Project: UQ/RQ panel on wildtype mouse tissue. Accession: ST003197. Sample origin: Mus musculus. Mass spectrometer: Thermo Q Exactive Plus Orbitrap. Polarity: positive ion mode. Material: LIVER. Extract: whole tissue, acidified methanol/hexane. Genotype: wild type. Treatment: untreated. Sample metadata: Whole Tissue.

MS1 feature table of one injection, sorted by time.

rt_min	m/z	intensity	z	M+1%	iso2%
7.36	928.695	1.8e4	-	-	-
7.37	793.566	1.8e4	-	-	-
7.37	672.535	1.6e4	-	-	-
7.39	811.571	2.1e4	-	-	-
7.39	659.525	1.7e4	-	-	-
7.40	837.607	2.1e4	-	-	-
7.40	975.764	1.7e4	1	58	-
7.41	732.555	1.8e4	-	-	-
7.43	677.473	3.0e4	-	-	-
7.43	855.631	2.2e4	-	-	-
7.43	797.567	1.6e4	-	-	-
7.44	916.692	2.3e4	-	-	-
7.44	901.749	2.0e4	-	-	-
7.44	872.752	1.8e4	-	-	-
7.45	942.758	2.7e4	-	-	-
7.45	942.271	1.8e4	1	61	-
7.45	691.491	1.6e4	1	39	76
7.46	904.847	2.4e4	-	-	-
7.47	950.753	3.1e4	-	-	-
7.48	884.697	3.8e4	-	-	-
7.49	904.824	1.5e4	-	-	-
7.50	929.264	3.0e4	2	98	-
7.52	951.720	2.7e4	1	48	-
7.52	965.718	2.6e4	1	94	84
7.52	829.621	1.6e4	-	-	-
7.53	688.530	2.2e4	-	-	-
7.53	837.595	2.0e4	-	-	-
7.53	880.653	1.8e4	-	-	-
7.53	730.563	1.5e4	-	-	-
7.54	926.725	2.5e4	-	-	-
7.54	672.533	2.2e4	-	-	-
7.54	738.500	2.0e4	-	-	-
7.54	947.667	1.9e4	-	-	-
7.55	966.738	2.2e4	-	-	-
7.55	967.727	2.2e4	-	-	-
7.55	659.531	1.8e4	-	-	-
7.57	649.451	2.0e4	-	-	-
7.58	726.458	1.9e4	-	-	-
7.58	827.605	1.7e4	-	-	-
7.59	941.722	3.9e4	1	70	-
7.59	951.706	2.7e4	-	-	-
7.59	813.613	2.4e4	-	-	-
7.59	657.512	2.4e4	-	-	-
7.59	857.635	2.3e4	-	-	-
7.59	928.726	2.3e4	-	-	-
7.59	773.573	2.2e4	-	-	-
7.59	759.567	2.1e4	1	58	-
7.59	835.592	2.0e4	-	-	-
7.59	732.548	1.9e4	-	-	-
7.59	605.417	1.7e4	-	-	-
7.59	810.551	1.7e4	-	-	-
7.59	853.611	1.6e4	-	-	-
7.60	850.797	4.1e4	-	-	-
7.60	927.707	3.1e4	-	-	-
7.60	801.601	2.1e4	-	-	-
7.60	667.454	2.0e4	-	-	-
7.60	675.503	1.8e4	-	-	-
7.60	944.720	1.8e4	-	-	-
7.60	660.498	1.7e4	-	-	-
7.61	916.712	3.2e4	-	-	-
7.61	757.580	1.9e4	-	-	-
7.61	916.252	1.5e4	-	-	-
7.62	887.686	3.6e4	-	-	-
7.62	645.455	2.4e4	-	-	-
7.62	713.447	1.5e4	-	-	-
7.63	673.487	2.4e4	-	-	-
7.63	738.507	2.2e4	-	-	-
7.63	901.724	1.9e4	-	-	-
7.64	877.798	2.7e4	-	-	-
7.64	851.811	2.3e4	-	-	-
7.64	721.498	1.7e4	-	-	-
7.64	774.580	1.6e4	-	-	-
7.64	648.477	1.6e4	-	-	-
7.65	614.491	1.7e4	-	-	-
7.69	666.642	2.3e4	-	-	-
7.69	619.434	1.7e4	-	-	-
7.71	787.590	2.3e4	-	-	-
7.71	880.650	2.2e4	-	-	-
7.71	788.610	1.6e4	-	-	-
7.72	649.443	2.0e4	-	-	-
7.72	614.489	1.8e4	-	-	-
7.73	887.696	3.9e4	-	-	-
7.73	696.654	3.6e4	1	49	-
7.73	903.666	2.0e4	-	-	-
7.74	774.580	1.7e4	-	-	-
7.75	929.667	2.8e4	-	-	-
7.75	942.716	2.1e4	-	-	-
7.75	839.666	2.1e4	-	-	-
7.75	967.711	2.1e4	-	-	-
7.75	675.513	1.7e4	-	-	-
7.75	815.632	1.5e4	-	-	-
7.76	659.529	1.7e4	-	-	-
7.76	946.728	1.6e4	-	-	-
7.77	809.583	1.6e4	-	-	-
7.78	881.660	4.2e4	-	-	-
7.78	631.478	2.3e4	-	-	-
7.78	769.574	2.0e4	-	-	-
7.78	840.674	1.9e4	-	-	-
7.78	930.681	1.5e4	-	-	-
7.79	783.568	1.7e4	-	-	-
7.79	810.555	1.6e4	-	-	-
7.79	864.648	1.6e4	-	-	-
7.80	882.675	3.5e4	-	-	-
7.80	775.577	2.0e4	-	-	-
7.81	876.824	1.8e4	-	-	-
7.81	843.715	1.7e4	-	-	-
7.81	672.520	1.7e4	-	-	-
7.84	944.719	2.2e4	-	-	-
7.84	793.578	2.0e4	-	-	-
7.85	764.521	2.2e4	-	-	-
7.88	737.552	1.8e4	-	-	-
7.88	732.556	1.7e4	-	-	-
7.88	759.560	1.6e4	-	-	-
7.88	716.555	1.5e4	-	-	-
7.89	807.579	2.2e4	-	-	-
7.89	752.511	1.9e4	-	-	-
7.90	928.713	2.1e4	-	-	-
7.90	667.457	1.5e4	-	-	-
7.91	906.669	4.0e4	-	-	-
7.91	951.699	2.8e4	-	-	-
7.91	811.572	2.8e4	-	-	-
7.91	827.599	2.2e4	-	-	-
7.91	953.716	2.2e4	-	-	-
7.91	659.531	1.9e4	-	-	-
7.91	825.579	1.8e4	-	-	-
7.91	840.681	1.6e4	-	-	-
7.91	877.635	1.5e4	-	-	-
7.91	809.572	1.5e4	-	-	-
7.92	882.652	4.1e4	-	-	-
7.92	785.570	2.6e4	-	-	-
7.92	945.725	2.5e4	-	-	-
7.92	649.450	2.3e4	-	-	-
7.92	639.410	1.9e4	-	-	-
7.92	765.530	1.8e4	-	-	-
7.92	771.602	1.7e4	-	-	-
7.94	879.649	4.0e4	-	-	-
7.94	903.668	2.7e4	1	52	-
7.94	949.695	2.6e4	-	-	-
7.94	947.685	2.3e4	-	-	-
7.94	858.669	2.0e4	-	-	-
7.94	859.686	1.9e4	-	-	-
7.94	842.703	1.9e4	1	79	-
7.94	666.462	1.8e4	-	-	-
7.94	930.683	1.7e4	-	-	-
7.95	890.652	1.9e4	-	-	-
7.95	716.553	1.5e4	-	-	-
7.99	769.574	1.7e4	-	-	-
7.99	732.548	1.5e4	-	-	-
8.00	965.717	1.8e4	-	-	-
8.01	672.536	1.8e4	-	-	-
8.01	648.475	1.7e4	-	-	-
8.01	600.473	1.7e4	-	-	-
8.01	882.652	4.3e4	-	-	-
8.01	799.574	3.0e4	-	-	-
8.01	629.479	2.6e4	-	-	-
8.01	813.604	2.6e4	-	-	-
8.01	759.568	2.3e4	-	-	-
8.01	797.564	2.2e4	-	-	-
8.01	842.694	2.2e4	-	-	-
8.01	856.652	2.0e4	-	-	-
8.01	888.752	1.9e4	-	-	-
8.01	825.592	1.8e4	1	49	-
8.01	859.671	1.8e4	-	-	-
8.01	930.665	1.7e4	-	-	-
8.01	809.592	1.6e4	-	-	-
8.01	835.576	1.6e4	-	-	-
8.01	744.571	1.6e4	-	-	-
8.01	769.559	1.6e4	-	-	-
8.01	929.677	2.6e4	-	-	-
8.02	925.697	4.3e4	-	-	-
8.02	947.679	2.1e4	-	-	-
8.02	944.716	1.9e4	-	-	-
8.02	843.719	1.9e4	-	-	-
8.02	757.572	1.7e4	-	-	-
8.02	768.556	1.7e4	-	-	-
8.02	838.624	1.5e4	-	-	-
8.02	813.613	1.9e4	-	-	-
8.02	874.803	1.5e4	-	-	-
8.03	781.576	1.7e4	-	-	-
8.04	605.416	1.9e4	-	-	-
8.04	928.715	1.9e4	-	-	-
8.04	872.764	1.9e4	-	-	-
8.04	732.557	1.5e4	-	-	-
8.04	942.709	2.2e4	-	-	-
8.04	827.603	1.7e4	-	-	-
8.04	653.462	1.5e4	-	-	-
8.05	727.452	2.5e4	-	-	-
8.05	926.713	2.2e4	-	-	-
8.05	842.697	2.1e4	-	-	-
8.05	837.599	1.9e4	-	-	-
8.05	788.602	1.8e4	-	-	-
8.05	731.551	1.6e4	-	-	-
8.05	785.579	2.0e4	-	-	-
8.05	659.530	1.9e4	-	-	-
8.05	930.662	1.7e4	-	-	-
8.05	840.669	1.6e4	-	-	-
8.05	802.598	1.5e4	1	79	-
8.06	906.661	3.9e4	-	-	-
8.06	951.697	3.0e4	-	-	-
8.06	855.635	2.8e4	-	-	-
